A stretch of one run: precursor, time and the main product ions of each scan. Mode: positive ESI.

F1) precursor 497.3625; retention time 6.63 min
# m/e|rel. int.
115.0184|1
135.0806|1
178.9625|1
182.8972|1
191.1540|1
237.1611|2
307.2388|2
347.2349|1
356.0755|1
361.2499|2
365.2425|6
379.2596|5
443.3282|2
451.2431|15
461.2656|2
461.3383|14
474.7969|1
479.3486|29
497.3590|100

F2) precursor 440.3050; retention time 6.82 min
# m/e|rel. int.
81.0704|2
95.0862|3
99.0447|1
109.1022|1
115.1455|1
135.0807|1
135.1179|1
137.0961|1
145.1010|2
157.1019|2
159.1176|2
161.1323|1
171.1161|1
197.1344|1
199.1479|2
209.1327|4
211.1493|2
223.1487|3
227.1436|4
239.1438|1
251.1803|1
253.1953|13
271.2069|6
295.2029|2
299.1986|1
305.2266|2
315.2095|6
323.2366|1
333.2222|14
351.2319|26
362.9776|1
369.2423|24
387.2532|100
405.2646|12
417.7198|1
423.2722|7

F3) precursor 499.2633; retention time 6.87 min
# m/e|rel. int.
81.0706|2
90.9773|37
95.0863|1
105.0704|1
159.1172|2
161.1329|1
355.2635|2
417.2389|3
431.2771|42
435.2468|3
453.2590|100
494.2856|2

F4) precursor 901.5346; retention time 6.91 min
# m/e|rel. int.
180.9517|3
393.2096|5
411.2217|13
429.2318|28
447.2426|85
465.2526|100
511.2583|5
842.8981|4
855.5296|40
873.5372|6

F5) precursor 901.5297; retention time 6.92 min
# m/e|rel. int.
91.9233|6
164.9828|6
388.8620|7
411.2217|13
429.2311|30
447.2422|68
465.2524|100
855.5343|44

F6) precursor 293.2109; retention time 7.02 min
# m/e|rel. int.
79.0550|12
81.0706|22
83.0862|14
91.0548|15
93.0705|17
95.0498|34
95.0861|58
96.0895|25
97.0654|9
99.0808|10
105.0704|9
107.0496|8
107.0862|13
109.1019|12
117.0701|9
119.0861|10
121.1014|14
123.0807|10
131.0856|16
133.1013|16
135.1171|17
137.0960|9
145.1011|13
147.0805|10
149.0962|12
151.1120|70
159.1173|10
163.1119|24
165.1276|8
171.1165|9
177.1278|16
216.1316|13
223.1339|10
241.1282|10
275.2013|51
293.2102|100

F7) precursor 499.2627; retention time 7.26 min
# m/e|rel. int.
81.0706|4
90.9772|20
95.0861|3
108.0539|3
109.1023|4
115.1527|2
123.1032|2
139.1130|2
158.9640|6
226.9518|7
370.2581|8
377.9782|2
431.2772|36
435.2452|3
453.1932|4
453.2587|100

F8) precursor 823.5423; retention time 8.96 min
# m/e|rel. int.
128.9503|4
223.1790|4
344.9966|4
389.0313|4
395.2243|7
413.2370|50
431.2472|73
432.8091|4
449.1945|5
449.2575|100
467.2667|14
472.2730|7
492.0557|4
715.1015|4
750.4127|5
778.1885|5
823.5459|52

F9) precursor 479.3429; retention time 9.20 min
# m/e|rel. int.
79.0549|35
81.0705|100
83.0862|29
85.0655|27
87.0449|27
91.0547|27
93.0705|63
95.0862|98
97.1016|32
99.0810|56
105.0704|35
107.0863|61
109.0654|36
109.1017|40
115.0393|27
119.0860|40
121.1015|49
123.0806|32
131.0858|50
133.1015|44
135.0806|29
137.0599|40
145.1011|27
147.0811|28
147.1172|29
149.0965|30
161.1328|57
185.1328|30
217.1582|28
221.1536|87
239.1638|27
331.2635|48
338.2775|66
425.3053|37
443.3180|52
461.3216|38

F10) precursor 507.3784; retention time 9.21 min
# m/e|rel. int.
79.0549|62
81.0706|100
83.0863|44
91.0550|39
93.0704|68
95.0861|99
97.1018|73
99.0812|96
105.0704|62
107.0858|53
109.1013|60
119.0859|49
121.1015|64
123.0808|35
125.0965|39
131.0859|50
133.1014|55
135.0808|47
135.1176|39
137.0965|44
139.1121|47
145.1016|43
147.0809|38
147.1167|46
151.1119|38
159.1179|44
161.1324|58
171.1176|38
173.0969|35
185.1322|38
221.1540|89
277.2163|41
315.2316|35
327.2311|36
375.2517|40
471.3552|49

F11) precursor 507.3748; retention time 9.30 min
# m/e|rel. int.
79.0551|42
81.0705|83
91.0548|34
93.0705|69
95.0862|75
97.0654|49
99.0810|69
105.0704|63
107.0861|48
109.1016|56
119.0859|45
121.1017|43
125.0963|43
131.0857|55
133.1013|70
135.0805|36
135.1173|36
137.0962|45
139.1118|37
145.1018|35
147.1168|64
149.0960|44
159.1174|46
161.1326|51
171.1174|38
177.1272|35
189.1640|33
203.1433|37
213.1646|34
221.1538|100
231.1750|47
239.1640|53
277.2151|34
375.2523|41
471.3490|48
489.3557|57

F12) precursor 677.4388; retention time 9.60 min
# m/e|rel. int.
91.8821|3
91.9226|7
95.0860|6
184.0739|13
275.9026|3
296.3492|4
305.6661|4
319.2280|4
326.4067|3
365.1927|5
641.4216|4
659.4177|14
677.4485|100

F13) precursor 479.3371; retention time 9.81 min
# m/e|rel. int.
79.0550|22
81.0706|53
87.0447|25
93.0705|40
95.0861|70
99.0810|26
101.0603|20
105.0704|35
107.0861|35
109.1017|33
111.0445|25
119.0860|36
121.1016|30
131.0858|26
133.1017|26
135.1177|22
147.0808|27
147.1167|18
149.0964|21
149.1324|20
161.1329|28
165.0913|100
169.1014|18
175.1483|20
203.1438|18
205.1229|18
217.1592|19
221.1539|40
249.1859|21
329.2106|25
331.2628|29
343.2225|22
347.2229|23
443.3151|37
461.3274|29
479.3414|61

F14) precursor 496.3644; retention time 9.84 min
# m/e|rel. int.
79.0551|45
81.0706|75
87.0447|36
91.0548|44
93.0704|100
95.0861|94
101.0603|55
104.1075|58
105.0704|70
107.0861|53
109.1016|42
111.0445|46
119.0860|79
121.1015|48
131.0858|56
133.1014|66
135.0808|40
135.1170|36
145.1015|47
147.0804|42
147.1169|44
149.0965|37
149.1328|36
161.0960|40
161.1326|68
163.1484|39
175.1484|41
184.0735|75
187.1479|36
205.1585|36
221.1535|85
231.1745|35
249.1849|36
331.2627|49
443.3154|40
461.3285|47

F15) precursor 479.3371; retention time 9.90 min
# m/e|rel. int.
79.0548|35
81.0706|67
83.0862|26
87.0449|33
91.0548|26
93.0705|65
95.0861|70
99.0809|25
101.0602|43
105.0703|42
107.0861|44
109.1017|39
111.0445|41
119.0858|49
121.1018|35
129.0554|32
131.0859|42
133.1015|42
135.1174|24
147.0806|31
147.1169|32
149.0966|26
159.1170|25
161.1325|40
163.1485|24
165.0913|73
175.1479|27
187.1487|24
221.1536|72
239.1643|24
329.2109|26
331.2633|50
333.2783|38
443.3155|46
461.3267|57
479.3434|100

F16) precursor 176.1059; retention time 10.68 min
# m/e|rel. int.
82.0532|7
93.0453|4
94.0531|13
95.0610|4
96.0451|1
108.0687|4
109.0401|2
120.0560|1
134.0715|42
135.0793|100
136.0745|2
149.0824|1
153.0898|4
161.0824|2
176.1059|42

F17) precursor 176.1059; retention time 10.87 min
# m/e|rel. int.
82.0532|9
93.0453|4
94.0531|15
95.0609|5
96.0449|1
108.0686|5
109.0400|2
120.0559|2
134.0715|45
135.0792|100
136.0743|2
136.0867|1
149.0822|1
153.0898|4
161.0822|2
176.1058|41

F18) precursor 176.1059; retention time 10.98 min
# m/e|rel. int.
82.0532|9
93.0453|4
94.0531|15
95.0609|5
96.0449|1
108.0686|5
109.0400|2
120.0559|2
134.0715|47
135.0792|100
136.0744|2
136.0867|1
149.0823|1
153.0897|4
161.0823|2
176.1058|42

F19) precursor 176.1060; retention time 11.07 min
# m/e|rel. int.
82.0532|7
93.0452|4
94.0530|14
95.0608|4
96.0449|1
108.0686|5
109.0400|2
120.0559|2
134.0714|45
135.0791|100
136.0744|2
149.0823|1
153.0896|4
161.0822|2
176.1058|42

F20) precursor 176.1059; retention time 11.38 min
# m/e|rel. int.
82.0532|8
93.0453|5
94.0531|15
95.0609|4
96.0449|1
108.0686|5
109.0400|2
120.0559|2
134.0714|46
135.0792|100
136.0744|2
136.0868|1
149.0823|2
153.0897|4
161.0822|2
176.1058|41

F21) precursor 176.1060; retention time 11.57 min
# m/e|rel. int.
82.0532|7
93.0453|4
94.0531|14
95.0609|4
96.0449|1
108.0686|5
109.0400|2
120.0558|1
134.0715|45
135.0792|100
136.0744|2
136.0867|1
149.0822|1
153.0898|4
161.0824|2
176.1058|42

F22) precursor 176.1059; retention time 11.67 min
# m/e|rel. int.
82.0532|7
93.0453|4
94.0531|15
95.0609|4
96.0449|1
108.0686|4
109.0401|2
120.0559|1
134.0715|45
135.0792|100
136.0745|2
136.0868|1
149.0823|1
153.0897|4
161.0822|2
176.1058|41

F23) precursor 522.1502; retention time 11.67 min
# m/e|rel. int.
91.0580|8
149.0450|10
167.0556|24
190.0719|1
221.0854|2
225.0424|1
239.0952|7
267.0000|1
281.0513|10
283.0310|6
299.0620|100
322.0771|1
344.9768|11
359.0292|7
415.0371|11
503.1082|3

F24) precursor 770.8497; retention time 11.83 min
# m/e|rel. int.
89.8654|1
90.9772|35
158.9642|51
226.9516|100
294.9388|6
362.8828|2
362.9264|21
430.9140|8
447.7141|1
468.8459|2
594.9631|1
635.4631|3
749.3877|1

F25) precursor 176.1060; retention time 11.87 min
# m/e|rel. int.
82.0532|7
93.0453|4
94.0531|15
95.0609|4
96.0449|1
108.0686|5
109.0401|2
120.0559|1
134.0715|45
135.0792|100
136.0745|2
136.0868|1
149.0825|1
153.0897|4
161.0823|2
176.1058|41

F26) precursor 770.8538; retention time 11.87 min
# m/e|rel. int.
90.9773|35
91.9194|1
91.9250|1
95.0863|1
158.9643|49
226.9518|100
226.9751|2
290.3305|1
294.9391|5
362.9261|21
430.9140|10
453.2397|1
453.8144|1
569.5022|1
581.4137|1
635.4603|3
642.6155|1

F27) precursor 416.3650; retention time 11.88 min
# m/e|rel. int.
95.0863|2
107.0497|2
122.0730|3
123.0808|3
135.0807|1
137.0601|1
138.0678|1
150.0678|27
151.0756|96
152.0835|10
163.0755|1
164.0834|5
177.0911|4
191.1069|29
205.1226|1
373.3106|1
416.3653|100

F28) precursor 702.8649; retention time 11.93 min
# m/e|rel. int.
90.9773|41
158.9643|55
226.9518|100
294.9394|6
362.9267|22
430.9145|5

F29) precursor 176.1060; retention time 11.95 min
# m/e|rel. int.
82.0532|6
93.0453|4
94.0531|15
95.0609|4
96.0449|1
108.0686|5
109.0401|2
120.0559|1
134.0715|44
135.0792|100
136.0744|2
149.0823|1
153.0897|4
161.0824|1
176.1059|41

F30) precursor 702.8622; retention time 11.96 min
# m/e|rel. int.
90.9773|41
158.9643|56
226.9518|100
294.9385|6
362.8829|1
362.9268|19
430.9149|5

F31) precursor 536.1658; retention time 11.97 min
# m/e|rel. int.
91.0580|9
149.0451|14
167.0557|28
190.0713|1
221.0847|3
223.0636|4
225.0434|5
239.0952|8
266.9994|1
281.0510|11
283.0305|6
285.0098|1
299.0620|100
318.7928|1
322.0786|1
336.8038|1
344.9766|15
359.0286|8
363.7877|1
415.0370|13
471.7968|2
489.8073|2
503.1086|4

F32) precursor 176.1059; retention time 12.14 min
# m/e|rel. int.
82.0532|7
93.0453|4
94.0531|16
95.0609|4
96.0449|1
108.0686|4
109.0401|3
120.0560|1
134.0714|47
135.0792|100
136.0744|2
136.0867|1
149.0823|1
153.0897|4
161.0824|1
176.1058|40

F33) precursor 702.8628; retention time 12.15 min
# m/e|rel. int.
90.9772|40
158.9642|54
226.9516|100
294.9388|6
362.9263|18
366.7494|2
430.9145|4
522.5231|1

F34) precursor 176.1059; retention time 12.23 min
# m/e|rel. int.
82.0532|7
93.0453|4
94.0531|14
95.0609|4
96.0449|1
108.0686|4
109.0401|2
120.0559|1
134.0715|44
135.0793|100
136.0745|2
136.0868|1
149.0824|1
153.0898|4
161.0824|2
176.1059|42

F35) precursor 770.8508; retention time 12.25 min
# m/e|rel. int.
90.9772|38
91.9234|2
158.9643|52
226.9517|100
294.9391|5
362.9269|21
430.9144|11

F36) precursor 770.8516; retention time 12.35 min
# m/e|rel. int.
90.9773|35
91.9229|2
158.9643|54
226.9517|100
294.9397|4
362.9265|22
430.9142|11

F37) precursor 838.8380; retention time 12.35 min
# m/e|rel. int.
90.9772|31
158.9643|50
226.9517|100
226.9749|2
294.9387|6
362.9262|25
430.9144|21
498.9008|2
705.8157|1
798.5870|1

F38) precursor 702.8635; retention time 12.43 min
# m/e|rel. int.
90.9773|40
158.9643|50
226.9517|100
294.9387|5
362.9265|17
430.9131|5

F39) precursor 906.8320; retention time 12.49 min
# m/e|rel. int.
90.9772|26
158.9642|41
177.0374|1
226.9517|100
294.9388|4
301.9930|1
349.0496|1
362.9265|25
430.9140|16
498.9016|1
515.2128|1

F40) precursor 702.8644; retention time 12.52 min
# m/e|rel. int.
90.9772|41
158.9643|57
226.9517|100
294.9388|7
362.9265|20
430.9141|5

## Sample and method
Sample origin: Mus musculus
MS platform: Q Exactive
Preparation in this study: Fecal samples extracted with methanol-water (4:1) with sulfadimethoxine internal standard; reverse-phase C18 LC-MS on Q Exactive, positive electrospray.
Sample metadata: extract: methanol-water (4:1); method: C18 reverse phase, positive ESI, Q Exactive; material: feces; health: healthy
Study: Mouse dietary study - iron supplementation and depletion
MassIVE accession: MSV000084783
